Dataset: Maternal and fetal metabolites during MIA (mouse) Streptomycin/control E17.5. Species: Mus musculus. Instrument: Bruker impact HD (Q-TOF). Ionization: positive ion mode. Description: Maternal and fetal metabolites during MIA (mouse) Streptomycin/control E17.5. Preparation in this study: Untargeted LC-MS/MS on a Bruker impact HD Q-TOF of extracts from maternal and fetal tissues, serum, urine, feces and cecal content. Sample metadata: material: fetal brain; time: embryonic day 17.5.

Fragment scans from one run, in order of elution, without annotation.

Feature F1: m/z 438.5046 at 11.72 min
idx,ProductMz,norm. int.
1,438.505,999
2,163.015,47
3,200.965,28
4,436.300,28
5,349.037,27
6,357.186,26
7,87.046,25
8,154.999,25
9,239.141,25
10,365.723,25
11,211.078,24
12,192.000,23
13,263.107,23
14,167.001,22
15,240.176,22
16,217.036,21
17,319.043,21
18,124.998,21
19,177.988,21
20,179.006,21
21,194.999,21
22,242.282,21

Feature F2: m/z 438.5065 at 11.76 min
idx,ProductMz,norm. int.
1,438.506,999
2,185.072,39
3,258.008,36
4,270.328,33
5,436.425,33
6,145.996,31
7,349.191,31
8,334.164,27
9,314.026,26
10,131.004,25
11,203.023,24
12,346.191,24
13,271.018,22
14,146.971,21
15,200.999,21
16,142.996,20
17,288.027,20
18,364.171,20
19,418.264,20
20,133.990,19
21,186.993,19
22,416.197,18

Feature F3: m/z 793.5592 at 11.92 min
idx,ProductMz,norm. int.
1,651.539,999
2,652.538,558
3,184.077,514
4,605.554,359
5,793.554,331
6,653.544,191
7,790.536,145
8,185.077,136
9,606.560,123
10,782.570,105
11,792.041,105
12,649.524,86
13,790.050,81
14,789.543,79
15,739.465,75
16,146.986,73
17,655.577,72
18,186.079,71
19,339.300,69
20,791.514,67
21,95.088,66
22,789.616,64

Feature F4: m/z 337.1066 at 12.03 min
idx,ProductMz,norm. int.
1,337.104,999
2,179.099,168
3,131.072,158
4,125.095,124
5,81.067,114
6,181.051,109
7,114.091,89
8,335.248,89
9,335.306,89
10,335.216,84
11,171.033,79
12,157.120,54

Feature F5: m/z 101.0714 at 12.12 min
idx,ProductMz,norm. int.
1,101.072,999
2,84.044,67

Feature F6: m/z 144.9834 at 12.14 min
idx,ProductMz,norm. int.
1,121.968,999
2,144.982,817
3,123.965,166
4,119.983,55
5,128.071,55
6,119.962,43
7,131.964,37

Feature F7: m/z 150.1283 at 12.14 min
idx,ProductMz,norm. int.
1,150.131,999
2,105.001,104
3,132.103,97
4,133.033,91
5,135.107,63

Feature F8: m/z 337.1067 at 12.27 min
idx,ProductMz,norm. int.
1,337.105,999
2,335.226,246
3,154.126,131
4,319.296,128
5,237.052,108
6,331.971,77
7,184.971,64
8,335.181,37

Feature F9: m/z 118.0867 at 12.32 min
idx,ProductMz,norm. int.
1,118.087,999
2,116.974,153
3,117.978,113
4,118.124,59

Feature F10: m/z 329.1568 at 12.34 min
idx,ProductMz,norm. int.
1,329.162,999
2,286.308,138
3,278.154,105
4,262.893,93
5,281.903,87
6,253.910,72
7,263.889,72
8,283.155,72
9,235.891,66
10,327.251,66
11,232.866,57
12,304.185,57
13,308.832,57
14,283.893,54
15,286.970,54
16,304.925,54
17,327.216,54
18,228.771,51
19,240.877,48
20,263.864,42
21,280.908,42
22,287.316,42

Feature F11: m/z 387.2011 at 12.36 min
idx,ProductMz,norm. int.
1,387.199,999
2,385.262,352
3,371.230,81
4,343.860,69
5,341.186,63
6,327.012,42
7,385.203,42
8,385.691,42
9,283.151,40
10,339.312,35
11,80.948,33
12,318.965,32
13,385.169,32
14,339.351,28
15,370.355,23
16,247.125,21

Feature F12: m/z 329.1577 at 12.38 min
idx,ProductMz,norm. int.
1,329.155,999
2,263.890,495
3,281.899,269
4,286.914,195
5,286.313,165
6,181.085,156
7,283.170,139
8,190.903,122
9,243.084,113
10,314.094,100
11,327.067,100
12,264.886,96
13,231.157,91
14,269.868,91
15,240.266,82
16,257.886,82
17,327.209,82
18,111.079,78
19,253.905,78
20,305.005,78
21,327.180,78
22,237.898,74

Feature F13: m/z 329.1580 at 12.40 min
idx,ProductMz,norm. int.
1,329.157,999
2,327.258,134
3,286.311,118
4,263.897,93
5,267.128,88
6,259.091,85
7,153.131,80
8,264.899,75
9,323.809,75
10,257.897,72
11,136.114,70
12,304.915,64
13,289.270,62
14,190.898,59
15,215.887,59
16,227.115,57
17,280.918,57
18,242.143,54
19,235.896,51
20,261.894,49
21,283.895,49
22,264.265,44

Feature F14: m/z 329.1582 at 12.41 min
idx,ProductMz,norm. int.
1,329.160,999
2,286.309,148
3,263.897,115
4,281.904,87
5,79.057,84
6,254.918,84
7,283.148,79
8,263.854,74
9,291.142,74
10,260.197,72
11,267.134,69
12,217.816,66
13,212.885,61
14,280.908,59
15,211.885,56
16,217.880,56
17,316.687,54
18,135.001,51
19,253.150,51
20,284.802,51
21,327.151,49
22,228.896,43

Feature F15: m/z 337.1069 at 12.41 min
idx,ProductMz,norm. int.
1,291.254,999
2,87.040,769
3,116.975,769
4,335.220,666
5,223.134,538
6,291.125,538
7,334.995,538
8,184.980,513
9,195.120,513
10,321.317,513
11,233.031,461
12,334.088,359

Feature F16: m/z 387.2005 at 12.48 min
idx,ProductMz,norm. int.
1,387.199,999
2,385.258,374
3,385.230,246
4,341.189,205
5,319.001,75
6,80.949,66
7,163.157,64
8,367.115,56
9,115.963,49
10,342.173,47
11,283.148,45
12,384.202,26

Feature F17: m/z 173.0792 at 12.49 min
idx,ProductMz,norm. int.
1,173.079,999
2,130.061,106
3,169.947,51

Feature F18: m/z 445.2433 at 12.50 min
idx,ProductMz,norm. int.
1,445.240,999
2,443.332,269
3,443.289,133
4,399.232,121
5,134.026,69
6,367.286,57
7,400.224,57
8,271.990,52
9,397.963,52
10,351.052,50
11,341.162,48
12,381.711,46
13,184.076,45
14,229.976,43
15,240.968,41
16,341.196,41
17,172.107,40
18,371.222,38
19,400.702,36
20,138.123,34
21,217.951,34
22,267.258,34

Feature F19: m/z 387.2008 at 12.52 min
idx,ProductMz,norm. int.
1,387.197,999
2,385.258,379
3,385.299,126
4,217.073,82
5,341.196,70
6,302.935,63
7,384.227,63
8,133.090,56
9,339.342,51
10,339.225,49
11,241.109,40
12,237.150,33

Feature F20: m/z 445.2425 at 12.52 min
idx,ProductMz,norm. int.
1,445.240,999
2,443.296,217
3,443.331,212
4,341.192,153
5,399.243,135
6,183.017,89
7,419.980,89
8,158.964,84
9,205.994,84
10,267.281,74
11,207.957,66
12,156.004,62
13,218.936,62
14,107.971,54
15,359.186,52
16,443.107,52
17,172.917,49
18,293.001,49
19,436.103,49
20,361.344,44
21,396.252,44
22,355.970,42

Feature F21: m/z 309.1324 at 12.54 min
idx,ProductMz,norm. int.
1,307.239,999
2,89.060,657
3,130.119,605
4,294.106,526
5,140.956,421
6,269.303,421
7,196.062,394
8,215.138,315

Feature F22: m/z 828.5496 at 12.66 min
idx,ProductMz,norm. int.
1,828.548,999
2,645.487,341
3,184.074,277
4,146.982,210
5,769.471,209
6,770.478,139
7,646.489,99
8,647.486,67
9,86.097,62
10,624.507,41
11,824.568,38
12,623.465,33
13,825.550,28
14,772.489,28
15,663.518,27
16,773.515,26
17,125.000,25
18,771.495,25
19,826.625,21
20,625.505,20
21,514.246,18
22,458.348,18

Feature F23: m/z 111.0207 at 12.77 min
idx,ProductMz,norm. int.
1,106.017,999
2,97.009,555
3,109.017,365
4,107.013,301
5,88.005,262
6,98.010,206

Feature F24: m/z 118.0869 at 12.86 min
idx,ProductMz,norm. int.
1,118.088,999
2,97.011,69

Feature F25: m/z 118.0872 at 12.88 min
idx,ProductMz,norm. int.
1,118.088,999
2,114.957,70

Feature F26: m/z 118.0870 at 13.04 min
idx,ProductMz,norm. int.
1,118.088,999
2,116.971,119
3,118.120,110
4,117.958,107
5,117.983,107

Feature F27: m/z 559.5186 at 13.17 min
idx,ProductMz,norm. int.
1,559.517,999
2,515.316,27
3,556.404,18
4,557.385,16
5,556.362,13
6,203.133,12
7,556.558,12
8,557.294,10
9,116.966,9
10,415.285,8
11,457.269,8
12,119.090,8
13,131.923,8
14,246.956,8
15,557.175,8
16,417.297,7
17,220.187,7
18,499.160,7
19,87.045,7
20,190.011,7
21,373.192,7
22,242.284,6

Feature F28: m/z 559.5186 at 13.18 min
idx,ProductMz,norm. int.
1,559.517,999
2,556.369,24
3,557.379,20
4,548.069,13
5,117.963,10
6,556.563,9
7,531.360,8
8,525.359,7
9,317.753,7
10,262.166,6
11,226.926,6
12,496.013,6
13,249.736,6
14,285.911,6
15,473.281,6
16,346.039,5
17,502.291,5
18,534.001,5
19,146.037,5
20,161.132,5
21,510.987,5

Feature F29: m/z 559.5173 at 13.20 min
idx,ProductMz,norm. int.
1,559.520,999
2,515.312,27
3,557.368,25
4,556.367,19
5,87.045,17
6,322.048,14
7,470.329,12
8,256.242,11
9,517.349,11
10,206.135,10
11,324.334,9
12,451.025,9
13,521.298,8
14,557.542,8
15,557.450,8
16,241.212,7
17,359.211,7
18,394.932,7
19,557.702,7
20,399.219,7
21,411.272,7
22,536.996,6

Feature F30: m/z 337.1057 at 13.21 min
idx,ProductMz,norm. int.
1,337.107,999
2,335.124,148
3,100.121,120
4,151.095,113
5,115.963,109
6,335.206,88
7,135.002,84
8,317.214,77
9,123.043,74
10,270.974,67
11,167.114,60
12,133.978,56
13,335.324,42
